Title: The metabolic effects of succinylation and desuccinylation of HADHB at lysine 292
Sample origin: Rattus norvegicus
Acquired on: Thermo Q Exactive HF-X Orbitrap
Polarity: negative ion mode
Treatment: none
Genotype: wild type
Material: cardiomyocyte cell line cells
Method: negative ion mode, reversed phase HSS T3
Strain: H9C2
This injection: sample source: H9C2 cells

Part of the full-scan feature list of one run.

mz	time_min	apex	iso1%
156.9245	1.00	3.3e7	-
212.8856	1.00	2.8e7	-
270.8450	1.00	2.4e7	-
272.8417	1.00	2.3e7	-
197.8077	1.00	2.3e7	-
214.8834	1.00	2.1e7	-
195.8100	1.00	1.8e7	-
330.7999	1.00	1.8e7	-
328.8034	1.00	1.4e7	-
108.9009	1.00	1.2e7	-
199.8043	1.00	1.2e7	-
388.7575	1.00	9.7e6	-
195.0515	1.00	8.0e6	-
274.8387	1.00	7.3e6	-
390.7570	1.00	7.1e6	-
386.7612	1.00	6.9e6	-
134.9423	1.01	2.2e7	-
332.7983	1.01	8.0e6	-
110.9842	1.02	7.3e6	-
281.0537	1.10	9.1e6	-
216.9285	1.11	5.0e7	-
133.0128	1.11	4.6e7	4
274.8875	1.11	1.7e7	-
336.8866	1.11	1.6e7	-
332.8441	1.11	1.3e7	-
394.8441	1.11	9.1e6	-
96.9685	1.12	1.3e9	0
78.9580	1.12	1.9e8	-
194.9451	1.12	6.7e7	-
176.9348	1.12	1.6e7	-
314.9044	1.12	1.0e7	-
134.8934	1.12	9.6e6	-
249.0391	1.12	7.7e6	-
456.8446	1.12	6.8e6	-
259.0229	1.12	6.7e6	-
89.0234	1.14	2.4e8	4
151.0616	1.14	4.6e7	5
302.5328	1.14	3.6e7	22
305.0680	1.14	2.4e7	-
306.0766	1.15	3.6e8	13
195.0444	1.15	2.5e8	7
134.0464	1.15	1.9e8	6
96.9589	1.15	1.7e8	-
426.0210	1.15	1.4e8	13
346.0550	1.15	1.2e8	11
191.0184	1.15	7.1e7	7
199.0364	1.15	4.9e7	-
170.0230	1.15	4.6e7	7
611.1443	1.15	4.4e7	23
402.9935	1.15	4.3e7	7
606.0752	1.15	3.2e7	16
540.0510	1.15	3.1e7	22
662.1012	1.15	2.5e7	26
189.0329	1.15	2.2e7	-
112.9363	1.15	1.8e7	-
148.0431	1.15	1.8e7	11
404.0517	1.15	1.6e7	-
87.0078	1.15	1.3e7	-
328.0591	1.15	1.2e7	-
444.0325	1.15	1.2e7	-
760.0802	1.15	1.2e7	-
145.0130	1.15	1.0e7	-
272.0886	1.15	1.0e7	-
216.0431	1.15	9.8e6	-
442.0149	1.15	9.6e6	-
194.0379	1.15	9.2e6	-
565.0463	1.15	9.0e6	15
125.0000	1.15	8.8e6	-
323.0271	1.15	8.0e6	-
402.0101	1.15	8.0e6	-
278.0434	1.15	8.0e6	-
98.9549	1.15	6.8e6	-
128.0345	1.16	1.9e8	6
180.0658	1.16	9.5e7	10
279.0387	1.16	7.8e7	10
243.0623	1.16	1.7e7	-
151.0249	1.16	6.8e6	-
168.0459	1.17	2.0e8	9
266.0222	1.17	2.4e7	-
204.0222	1.17	2.3e7	-
206.0201	1.17	6.8e6	-
226.0041	1.19	1.5e7	-
130.0862	1.21	3.9e8	7
137.1301	1.21	2.5e8	6
188.0451	1.24	9.7e6	-
116.0704	1.25	1.2e7	-
180.0658	1.31	2.5e7	-
279.0387	1.32	1.0e7	-
360.0702	1.32	7.5e6	14
117.0181	1.34	1.4e7	-
103.0389	1.39	6.8e6	-
94.9241	1.42	1.7e7	-
87.0078	1.44	1.0e7	-
178.9721	1.46	1.2e7	-
203.0486	1.47	1.5e7	-
114.0551	1.47	1.5e7	-
88.0393	1.47	1.2e7	-
365.1352	1.48	9.3e6	20
115.0389	1.51	8.4e7	6
266.0897	1.51	6.6e6	13
